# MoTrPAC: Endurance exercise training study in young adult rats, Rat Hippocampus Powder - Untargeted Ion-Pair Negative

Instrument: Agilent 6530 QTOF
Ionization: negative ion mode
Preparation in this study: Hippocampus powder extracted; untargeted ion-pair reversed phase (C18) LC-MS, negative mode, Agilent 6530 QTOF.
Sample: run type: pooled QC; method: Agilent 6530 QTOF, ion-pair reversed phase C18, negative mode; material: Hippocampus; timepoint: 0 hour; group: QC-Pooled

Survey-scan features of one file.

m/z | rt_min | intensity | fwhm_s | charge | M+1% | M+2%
717.126 | 9.28 | 1.6e3 | 6 | - | - | -
931.134 | 9.28 | 1.6e3 | 4 | - | - | -
415.112 | 9.28 | 1.6e3 | 7 | - | - | -
890.126 | 9.28 | 1.3e3 | 7 | - | - | -
706.098 | 9.28 | 9.0e2 | 7 | - | - | -
1048.123 | 9.29 | 1.8e3 | 4 | 1 | 69 | -
1026.141 | 9.29 | 1.6e3 | 4 | - | - | -
783.096 | 9.29 | 9.8e2 | 4 | - | - | -
798.067 | 9.31 | 4.1e3 | 4 | 1 | 30 | -
689.049 | 9.31 | 3.7e3 | 5 | - | - | -
820.048 | 9.31 | 2.3e3 | 4 | - | - | -
711.032 | 9.31 | 1.8e3 | 4 | - | - | -
713.173 | 9.31 | 1.8e3 | 8 | - | - | -
714.180 | 9.31 | 1.3e3 | 5 | - | - | -
951.132 | 9.31 | 1.3e3 | 6 | 1 | 55 | -
513.094 | 9.31 | 1.1e3 | 6 | - | - | -
982.182 | 9.31 | 9.8e2 | 12 | - | - | -
973.117 | 9.31 | 9.3e2 | 6 | - | - | -
599.194 | 9.33 | 4.0e3 | 6 | - | - | -
133.015 | 9.33 | 2.3e3 | 4 | - | - | -
672.009 | 9.33 | 2.2e3 | 4 | - | - | -
1175.067 | 9.34 | 3.5e3 | 6 | 1 | 38 | 18
1054.020 | 9.34 | 1.5e3 | 4 | - | - | -
1197.051 | 9.34 | 1.1e3 | 7 | - | - | -
1177.199 | 9.36 | 2.1e3 | 9 | 1 | 62 | -
810.155 | 9.36 | 1.8e3 | 5 | - | - | -
912.113 | 9.36 | 1.5e3 | 7 | - | - | -
664.973 | 9.36 | 1.5e3 | 5 | - | - | -
705.999 | 9.38 | 4.1e3 | 5 | 1 | 32 | -
209.030 | 9.38 | 1.9e3 | 7 | - | - | -
953.126 | 9.38 | 1.6e3 | 11 | - | - | -
823.084 | 9.38 | 1.6e3 | 8 | - | - | -
778.046 | 9.38 | 1.5e3 | 8 | - | - | -
839.092 | 9.38 | 1.3e3 | 9 | 1 | 46 | -
1020.115 | 9.38 | 9.6e2 | 5 | - | - | -
1010.075 | 9.38 | 9.4e2 | 6 | 1 | 53 | -
841.058 | 9.39 | 8.9e2 | 11 | - | - | -
521.104 | 9.41 | 2.2e3 | 14 | - | - | -
730.091 | 9.43 | 3.9e3 | 8 | 1 | 30 | -
535.036 | 9.43 | 3.5e3 | 7 | - | - | -
994.116 | 9.43 | 2.7e3 | 6 | 1 | 48 | -
819.071 | 9.43 | 2.2e3 | 9 | 1 | 52 | -
954.132 | 9.43 | 2.2e3 | 8 | 1 | 43 | -
993.116 | 9.43 | 2.0e3 | 5 | - | - | -
1016.099 | 9.43 | 1.8e3 | 9 | - | - | -
976.112 | 9.43 | 1.7e3 | 15 | 1 | 46 | -
224.024 | 9.43 | 1.1e3 | 5 | - | - | -
931.159 | 9.44 | 2.5e3 | 6 | 1 | 64 | -
742.113 | 9.44 | 1.7e3 | 8 | 1 | 66 | -
580.056 | 9.44 | 1.6e3 | 9 | 1 | 42 | -
1015.097 | 9.44 | 1.4e3 | 5 | - | - | -
913.102 | 9.44 | 1.1e3 | 10 | - | - | -
614.131 | 9.44 | 1.1e3 | 7 | - | - | -
165.041 | 9.44 | 1.1e3 | 6 | - | - | -
665.098 | 9.44 | 1.1e3 | 12 | - | - | -
732.074 | 9.44 | 1.1e3 | 12 | - | - | -
752.076 | 9.44 | 9.6e2 | 8 | 1 | 59 | -
935.096 | 9.44 | 9.4e2 | 5 | - | - | -
1038.081 | 9.44 | 9.1e2 | 12 | - | - | -
325.071 | 9.46 | 3.2e3 | 5 | - | - | -
755.107 | 9.46 | 1.7e3 | 6 | 1 | 34 | -
975.113 | 9.46 | 1.2e3 | 14 | - | - | -
284.088 | 9.46 | 1.1e3 | 8 | - | - | -
302.100 | 9.47 | 3.3e3 | 7 | - | - | -
386.033 | 9.47 | 1.9e3 | 6 | - | - | -
346.056 | 9.49 | 2.2e3 | 24 | - | - | -
998.102 | 9.49 | 9.0e2 | 11 | - | - | -
615.086 | 9.51 | 1.3e3 | 10 | - | - | -
1044.099 | 9.51 | 9.4e2 | 6 | - | - | -
807.088 | 9.52 | 3.0e3 | 7 | - | - | -
314.018 | 9.52 | 2.1e3 | 6 | - | - | -
977.142 | 9.52 | 1.8e3 | 7 | - | - | -
499.128 | 9.52 | 1.7e3 | 7 | - | - | -
1023.119 | 9.52 | 1.5e3 | 11 | - | - | -
505.060 | 9.52 | 1.5e3 | 7 | - | - | -
759.111 | 9.52 | 1.4e3 | 14 | - | - | -
1177.157 | 9.52 | 1.3e3 | 7 | 1 | 52 | -
710.045 | 9.52 | 1.2e3 | 5 | - | - | -
1017.102 | 9.52 | 9.1e2 | 15 | - | - | -
984.142 | 9.54 | 3.4e3 | 6 | 1 | 29 | 19
415.035 | 9.54 | 2.2e3 | 8 | - | - | -
1000.113 | 9.54 | 2.1e3 | 6 | 1 | 46 | -
1028.107 | 9.54 | 1.9e3 | 5 | - | - | -
585.088 | 9.54 | 1.8e3 | 6 | - | - | -
1004.119 | 9.54 | 1.7e3 | 5 | 1 | 54 | -
410.046 | 9.54 | 1.6e3 | 8 | - | - | -
130.051 | 9.54 | 1.5e3 | 13 | - | - | -
543.087 | 9.54 | 1.3e3 | 11 | - | - | -
688.057 | 9.54 | 1.2e3 | 5 | - | - | -
890.138 | 9.54 | 9.2e2 | 15 | - | - | -
1026.099 | 9.54 | 9.0e2 | 4 | - | - | -
388.065 | 9.56 | 2.1e3 | 6 | - | - | -
467.091 | 9.56 | 1.8e3 | 9 | 1 | 39 | -
1033.985 | 9.56 | 1.8e3 | 5 | - | - | -
693.105 | 9.56 | 1.7e3 | 8 | - | - | -
387.041 | 9.56 | 1.6e3 | 14 | - | - | -
708.105 | 9.56 | 1.5e3 | 8 | - | - | -
629.099 | 9.56 | 1.5e3 | 8 | - | - | -
612.064 | 9.56 | 1.4e3 | 6 | - | - | -
999.126 | 9.56 | 1.2e3 | 10 | - | - | -
